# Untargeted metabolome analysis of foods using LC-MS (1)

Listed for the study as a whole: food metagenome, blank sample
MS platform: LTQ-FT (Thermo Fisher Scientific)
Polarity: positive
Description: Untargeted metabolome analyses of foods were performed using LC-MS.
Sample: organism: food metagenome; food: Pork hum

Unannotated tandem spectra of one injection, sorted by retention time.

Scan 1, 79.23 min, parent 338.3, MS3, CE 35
# Peak m/z,Abund
120.1,226
122.2,446
124.0,233
132.8,307
134.1,336
135.2,222
136.1,273
150.1,214
164.1,345
176.1,395
190.2,268
246.3,526
263.2,290
264.3,1000

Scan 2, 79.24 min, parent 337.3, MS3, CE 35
# Peak m/z,Abund
106.8,144
123.0,160
135.0,140
136.9,271
139.7,139
147.1,185
149.3,291
151.0,318
161.0,672
163.0,323
175.3,265
203.2,196
245.2,457
263.3,1000

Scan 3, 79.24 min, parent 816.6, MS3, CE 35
# Peak m/z,Abund
473.3,113
798.5,1000

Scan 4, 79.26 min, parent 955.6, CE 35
# Peak m/z,Abund
337.3,558
478.2,1000
547.9,31
815.3,42
915.3,31

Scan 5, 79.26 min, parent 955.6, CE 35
# Peak m/z,Abund
337.2,289
338.4,239
460.8,81
478.0,1000
479.3,409
569.5,91
912.5,60
945.5,45

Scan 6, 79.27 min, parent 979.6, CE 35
# Peak m/z,Abund
338.0,151
361.4,61
362.4,198
461.8,33
478.3,37
479.6,675
502.2,1000
503.5,637
521.9,388
589.3,45
764.7,258
919.7,126
961.5,37

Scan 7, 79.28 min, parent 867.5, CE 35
# Peak m/z,Abund
487.1,373
514.3,292
589.6,80
607.9,111
645.2,125
748.7,326
774.2,1000
806.2,84
806.8,481
812.7,186
822.7,309
830.7,325

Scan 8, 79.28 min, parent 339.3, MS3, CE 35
# Peak m/z,Abund
105.1,238
111.1,244
123.0,232
133.1,496
135.0,263
147.1,235
150.0,251
162.0,414
175.1,481
176.1,290
245.3,260
264.2,502
265.4,1000
321.4,470

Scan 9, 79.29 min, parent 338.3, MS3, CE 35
# Peak m/z,Abund
105.0,283
109.3,231
119.0,263
124.2,236
132.9,249
134.0,443
136.0,271
139.2,483
162.1,315
190.2,332
247.4,355
264.2,1000
284.6,391
320.3,303

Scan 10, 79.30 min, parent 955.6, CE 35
# Peak m/z,Abund
337.3,358
478.2,1000

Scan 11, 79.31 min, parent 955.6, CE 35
# Peak m/z,Abund
337.6,44
338.5,363
478.2,1000
479.1,567
622.5,270
918.4,60

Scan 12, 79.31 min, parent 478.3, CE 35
# Peak m/z,Abund
337.3,267
338.3,265
339.4,1000
462.2,86

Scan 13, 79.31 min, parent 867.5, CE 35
# Peak m/z,Abund
379.4,264
467.2,262
519.4,249
589.1,227
683.5,529
700.6,1000
708.7,750
720.5,224
726.4,234
806.8,400
849.9,435
850.9,260

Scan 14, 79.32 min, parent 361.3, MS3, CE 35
# Peak m/z,Abund
116.9,103
119.0,78
131.0,125
133.0,113
147.1,89
157.0,112
161.1,71
171.1,162
185.1,155
201.3,97
203.1,545
269.2,1000
271.4,72
287.3,136

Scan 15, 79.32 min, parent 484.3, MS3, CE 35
# Peak m/z,Abund
187.3,109
232.4,38
259.3,262
269.3,149
287.6,227
303.3,138
385.2,39
407.4,61
441.2,1000

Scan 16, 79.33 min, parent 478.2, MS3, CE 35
# Peak m/z,Abund
263.2,44
337.3,1000
460.2,80
469.6,63

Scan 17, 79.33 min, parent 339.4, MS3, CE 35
# Peak m/z,Abund
123.0,233
124.0,452
135.2,362
137.7,289
147.0,343
148.0,517
162.1,728
176.1,544
190.9,403
204.0,516
215.1,348
217.2,357
265.4,426
321.3,1000

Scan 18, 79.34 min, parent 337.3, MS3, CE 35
# Peak m/z,Abund
107.0,1000
119.1,294
123.2,331
147.1,275
151.1,289
162.8,542
175.2,301
191.3,173
245.0,419
263.0,578
331.3,246

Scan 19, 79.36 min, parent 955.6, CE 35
# Peak m/z,Abund
337.5,1000
338.4,944
412.6,358
471.9,300
478.1,542
479.2,774
716.5,195

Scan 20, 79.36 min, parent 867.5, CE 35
# Peak m/z,Abund
244.5,664
309.6,116
451.5,172
487.4,284
532.2,608
535.2,320
681.0,1000
848.9,242
850.6,417

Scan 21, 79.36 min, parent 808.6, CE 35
# Peak m/z,Abund
269.3,65
650.4,766
690.4,217
709.6,49
754.3,245
772.5,528
781.5,38
790.5,1000

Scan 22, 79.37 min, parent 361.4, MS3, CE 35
# Peak m/z,Abund
117.0,108
119.1,170
129.2,88
131.1,70
147.0,90
171.3,144
172.9,139
185.1,92
187.1,129
199.2,117
203.2,457
269.2,1000
271.3,78
287.4,154

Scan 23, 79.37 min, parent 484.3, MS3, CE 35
# Peak m/z,Abund
155.2,53
177.1,65
205.1,69
209.0,39
259.5,32
269.2,301
287.4,807
313.4,144
330.1,145
361.3,66
441.4,1000

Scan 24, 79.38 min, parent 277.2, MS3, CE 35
# Peak m/z,Abund
134.9,155
149.1,384
151.0,141
161.2,205
163.1,315
167.0,148
175.0,184
185.2,167
193.2,182
207.1,211
221.1,277
231.1,156
241.2,451
259.2,1000

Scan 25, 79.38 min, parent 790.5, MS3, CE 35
# Peak m/z,Abund
465.2,128
668.9,51
747.5,186
754.7,55
772.3,1000
772.9,94

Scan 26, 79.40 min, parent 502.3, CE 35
# Peak m/z,Abund
361.3,141
362.3,1000
485.3,203

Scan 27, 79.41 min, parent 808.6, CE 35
# Peak m/z,Abund
650.5,1000
690.5,225
695.6,33
754.5,168
772.6,448
789.9,93
790.6,816

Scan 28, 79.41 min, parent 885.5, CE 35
# Peak m/z,Abund
326.0,253
439.5,148
456.6,196
545.6,137
708.6,339
826.7,902
849.0,253
867.7,1000

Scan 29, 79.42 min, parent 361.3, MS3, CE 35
# Peak m/z,Abund
119.0,119
121.2,121
128.9,96
130.9,378
133.1,90
145.1,97
157.2,160
161.2,194
171.1,100
189.0,123
203.2,537
241.3,227
269.3,1000
287.3,255

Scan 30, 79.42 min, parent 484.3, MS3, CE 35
# Peak m/z,Abund
155.0,72
175.1,40
185.1,112
189.3,57
220.3,78
269.3,236
287.3,527
317.0,38
330.5,77
333.3,40
359.1,81
441.3,1000
466.2,237

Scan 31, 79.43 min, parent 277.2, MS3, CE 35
# Peak m/z,Abund
120.9,173
135.1,200
149.1,168
161.1,179
167.2,177
171.2,149
175.0,138
193.2,257
207.2,200
221.2,258
231.0,173
235.2,160
241.3,408
259.3,1000

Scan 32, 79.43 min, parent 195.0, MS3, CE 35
# Peak m/z,Abund
81.1,157
118.9,47
135.1,438
149.2,380
153.1,91
159.2,133
177.0,1000

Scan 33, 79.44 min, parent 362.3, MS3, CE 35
# Peak m/z,Abund
117.1,175
118.9,193
143.0,171
159.1,262
162.2,191
172.1,209
176.3,224
186.2,334
187.7,178
203.1,480
204.1,608
214.3,177
240.9,219
270.2,1000

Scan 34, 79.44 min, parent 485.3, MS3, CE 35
# Peak m/z,Abund
154.9,760
163.2,388
200.1,365
204.3,575
244.1,303
269.7,527
276.2,224
287.1,290
306.2,255
320.1,911
331.3,1000
441.5,557
442.4,728
467.6,387

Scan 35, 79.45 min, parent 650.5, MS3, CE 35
# Peak m/z,Abund
519.8,1000

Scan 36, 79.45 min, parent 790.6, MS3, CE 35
# Peak m/z,Abund
295.3,438
422.1,213
509.3,231
579.4,350
583.3,863
754.6,131
772.8,1000

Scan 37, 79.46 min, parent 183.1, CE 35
# Peak m/z,Abund
128.9,108
146.8,514
165.0,1000

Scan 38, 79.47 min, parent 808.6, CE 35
# Peak m/z,Abund
650.4,1000
651.1,59
654.5,50
690.5,182
754.5,315
772.6,673
790.5,972

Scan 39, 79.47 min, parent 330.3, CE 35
# Peak m/z,Abund
109.1,42
155.1,152
171.2,44
172.8,780
225.1,43
241.2,107
246.3,62
270.0,64
270.7,66
277.2,572
294.5,99
295.1,1000
312.4,403
313.2,425

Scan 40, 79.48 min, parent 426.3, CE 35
# Peak m/z,Abund
123.1,179
174.9,355
177.2,349
242.5,565
259.4,359
262.3,191
263.2,275
280.0,519
333.4,457
368.2,226
379.0,798
396.0,270
407.8,1000
408.6,864

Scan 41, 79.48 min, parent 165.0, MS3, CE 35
# Peak m/z,Abund
129.0,222
146.9,1000

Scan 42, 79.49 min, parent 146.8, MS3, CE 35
# Peak m/z,Abund
68.8,1000
87.2,39
111.1,66
129.0,400

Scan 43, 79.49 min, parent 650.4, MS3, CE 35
# Peak m/z,Abund
184.1,801
394.3,1000

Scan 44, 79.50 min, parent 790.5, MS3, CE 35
# Peak m/z,Abund
234.1,95
552.5,207
583.6,104
772.5,1000

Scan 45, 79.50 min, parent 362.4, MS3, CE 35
# Peak m/z,Abund
131.1,248
143.1,289
149.4,83
163.2,298
202.0,455
203.0,138
204.2,238
225.3,165
242.1,600
270.2,1000
272.2,97
277.2,386
323.3,419
344.6,637

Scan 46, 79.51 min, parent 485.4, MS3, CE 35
# Peak m/z,Abund
147.2,111
155.1,180
161.1,267
204.3,139
244.2,89
247.7,404
287.2,247
288.3,940
301.3,82
330.6,276
331.5,174
442.3,1000
467.4,460

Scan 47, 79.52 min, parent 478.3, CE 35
# Peak m/z,Abund
337.3,1000
460.3,62

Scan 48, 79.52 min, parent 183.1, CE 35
# Peak m/z,Abund
128.9,111
146.9,483
164.9,1000

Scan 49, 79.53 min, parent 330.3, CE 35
# Peak m/z,Abund
154.9,359
159.0,48
171.1,97
172.9,699
211.1,42
225.0,85
246.7,57
252.1,50
259.3,115
277.3,650
294.4,62
295.2,1000
312.1,577
313.2,235

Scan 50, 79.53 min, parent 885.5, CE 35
# Peak m/z,Abund
260.4,414
646.8,830
732.5,1000

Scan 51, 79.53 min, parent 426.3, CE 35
# Peak m/z,Abund
156.9,250
177.0,312
181.0,239
246.1,200
247.0,171
283.4,229
297.0,292
339.4,244
367.3,1000
391.0,165
408.0,453
409.6,164
417.6,867
418.8,280

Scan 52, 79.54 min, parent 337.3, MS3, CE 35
# Peak m/z,Abund
107.1,200
118.9,190
120.9,336
133.1,423
135.0,457
137.1,207
147.0,406
149.2,401
161.1,427
163.2,393
175.1,648
189.2,198
245.3,514
263.2,1000

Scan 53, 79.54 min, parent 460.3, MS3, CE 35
# Peak m/z,Abund
154.8,127
259.5,30
263.1,1000
306.3,180
346.9,64
362.6,196
399.3,139
417.2,480
442.5,325

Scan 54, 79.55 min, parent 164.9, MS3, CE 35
# Peak m/z,Abund
105.8,39
128.9,223
146.9,1000

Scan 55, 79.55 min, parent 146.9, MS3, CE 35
# Peak m/z,Abund
68.8,1000
86.8,77
111.0,64
129.0,469

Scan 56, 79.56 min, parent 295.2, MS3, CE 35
# Peak m/z,Abund
199.3,133
277.4,1000

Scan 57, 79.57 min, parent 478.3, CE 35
# Peak m/z,Abund
337.3,1000
460.3,71

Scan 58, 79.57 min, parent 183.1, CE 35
# Peak m/z,Abund
128.9,114
146.8,506
164.9,1000

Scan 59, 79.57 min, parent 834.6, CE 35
# Peak m/z,Abund
633.9,38
675.9,85
676.6,721
716.6,511
780.5,140
798.5,513
799.1,35
816.5,1000

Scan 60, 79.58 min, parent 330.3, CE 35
# Peak m/z,Abund
140.3,38
155.1,342
165.3,54
172.8,613
211.1,75
259.4,65
276.3,45
277.3,1000
294.7,417
295.3,620
311.2,108
312.3,371
313.1,223
330.2,40

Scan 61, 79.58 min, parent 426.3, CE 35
# Peak m/z,Abund
177.0,433
191.1,546
203.6,747
255.3,956
269.0,526
281.2,560
296.9,1000
298.2,742
311.4,799
327.5,451
367.4,754
407.9,796
408.7,469
426.5,463

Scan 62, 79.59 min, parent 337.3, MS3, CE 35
# Peak m/z,Abund
109.0,317
121.1,335
122.9,330
133.2,866
134.9,390
137.0,311
146.8,323
149.2,274
161.1,376
163.2,304
167.2,285
175.2,716
245.3,929
263.2,1000

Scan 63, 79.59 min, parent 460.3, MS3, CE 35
# Peak m/z,Abund
118.0,675
179.2,614
241.1,653
263.1,1000
401.1,655
417.4,812

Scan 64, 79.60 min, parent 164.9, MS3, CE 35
# Peak m/z,Abund
129.0,216
146.9,1000

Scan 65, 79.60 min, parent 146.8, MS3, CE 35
# Peak m/z,Abund
68.8,1000
80.9,157
103.0,47
110.9,143
128.8,267

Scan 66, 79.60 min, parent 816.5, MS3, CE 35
# Peak m/z,Abund
354.5,177
716.3,131
789.6,84
798.3,1000

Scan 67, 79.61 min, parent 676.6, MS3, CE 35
# Peak m/z,Abund
327.4,863
593.3,1000

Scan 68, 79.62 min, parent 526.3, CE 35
# Peak m/z,Abund
293.3,37
311.3,45
354.3,61
385.3,464
465.5,42
508.3,1000

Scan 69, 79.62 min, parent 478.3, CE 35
# Peak m/z,Abund
337.3,1000
460.2,80

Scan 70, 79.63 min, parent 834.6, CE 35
# Peak m/z,Abund
584.3,50
676.3,461
677.0,193
716.2,140
716.8,161
780.6,34
798.6,1000
816.4,888

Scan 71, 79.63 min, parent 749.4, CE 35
# Peak m/z,Abund
285.1,120
313.2,678
339.0,161
347.4,134
437.2,428
474.9,133
493.2,1000
507.3,785
517.4,190
577.7,131
607.3,206
669.8,142
713.4,247
731.5,953

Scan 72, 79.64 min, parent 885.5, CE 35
# Peak m/z,Abund
327.3,362
507.5,583
616.7,769
625.6,439
684.1,81
769.5,114
780.4,354
836.7,185
840.2,1000
848.6,96
867.3,472

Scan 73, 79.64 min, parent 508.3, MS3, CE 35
# Peak m/z,Abund
155.2,307
177.0,474
195.0,287
209.2,272
223.2,340
229.2,661
293.5,803
311.3,718
337.4,164
354.5,164
385.4,287
421.4,810
465.4,1000
476.5,228

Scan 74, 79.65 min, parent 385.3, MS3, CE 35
# Peak m/z,Abund
129.1,926
134.8,158
147.0,285
157.1,352
173.0,398
178.8,386
199.1,233
208.4,1000
211.0,357
223.3,334
269.4,698
306.2,133
341.2,438

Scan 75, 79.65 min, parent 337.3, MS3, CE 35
# Peak m/z,Abund
109.0,267
118.9,315
120.9,478
123.0,429
132.9,299
135.0,730
136.9,239
147.1,439
161.1,635
163.1,366
175.1,405
245.2,647
263.3,1000
319.3,286

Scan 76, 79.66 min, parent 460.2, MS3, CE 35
# Peak m/z,Abund
250.5,173
263.2,150
306.5,372
307.2,1000
417.1,484

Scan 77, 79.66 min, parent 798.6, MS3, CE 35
# Peak m/z,Abund
472.7,1000
504.1,699
636.4,550
641.3,450
650.8,323

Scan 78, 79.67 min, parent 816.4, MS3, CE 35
# Peak m/z,Abund
228.7,32
243.1,128
277.7,109
324.1,71
515.5,65
676.9,69
798.6,1000

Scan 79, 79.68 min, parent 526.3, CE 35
# Peak m/z,Abund
293.3,36
311.3,36
385.4,409
508.3,1000

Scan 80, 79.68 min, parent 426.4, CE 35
# Peak m/z,Abund
157.1,162
167.0,92
195.2,93
209.3,97
226.9,121
241.0,228
247.3,463
255.0,316
265.2,764
269.2,186
283.2,521
297.2,548
311.2,438
367.2,1000

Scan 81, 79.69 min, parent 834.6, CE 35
# Peak m/z,Abund
676.4,533
693.4,81
716.5,274
780.6,136
798.4,313
816.4,1000

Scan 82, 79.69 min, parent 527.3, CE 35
# Peak m/z,Abund
312.4,42
385.3,248
386.3,356
508.2,454
509.2,1000

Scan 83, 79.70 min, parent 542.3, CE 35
# Peak m/z,Abund
184.0,156
524.4,1000

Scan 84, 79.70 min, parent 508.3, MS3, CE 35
# Peak m/z,Abund
161.2,197
169.1,112
177.3,178
189.2,189
213.2,202
237.5,146
293.4,490
303.2,142
311.3,640
318.3,180
354.3,405
357.2,116
358.2,118
465.4,1000

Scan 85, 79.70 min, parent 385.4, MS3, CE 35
# Peak m/z,Abund
129.0,395
131.0,506
133.1,1000
135.0,390
168.9,459
173.0,489
197.1,558
211.0,797
233.0,467
237.2,686
249.4,760
293.4,742
300.5,524
367.5,530

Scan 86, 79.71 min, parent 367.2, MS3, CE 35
# Peak m/z,Abund
125.3,86
135.1,78
140.6,110
157.1,666
181.2,126
247.3,561
255.0,89
264.5,86
265.2,97
269.2,117
283.2,1000
296.7,112
297.4,409
311.3,367

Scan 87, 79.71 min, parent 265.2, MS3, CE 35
# Peak m/z,Abund
137.0,214
163.0,174
165.0,194
171.4,313
179.3,266
191.2,292
198.4,130
212.4,186
247.3,1000

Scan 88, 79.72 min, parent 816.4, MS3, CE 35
# Peak m/z,Abund
322.7,81
504.6,115
780.6,107
798.3,1000

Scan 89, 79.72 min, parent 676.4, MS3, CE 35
# Peak m/z,Abund
261.6,1000

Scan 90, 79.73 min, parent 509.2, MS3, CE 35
# Peak m/z,Abund
178.1,162
189.0,180
265.6,204
293.5,527
294.4,234
311.3,741
312.3,1000
354.3,479
355.4,444
422.2,171
465.4,495
466.3,771
490.3,202
491.3,191

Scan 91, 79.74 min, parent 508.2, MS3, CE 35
# Peak m/z,Abund
175.0,185
215.3,270
229.2,1000
237.3,347
269.1,278
283.2,270
293.4,197
311.4,572
354.5,327
372.6,239
421.5,577
434.6,408
437.5,274
465.2,300
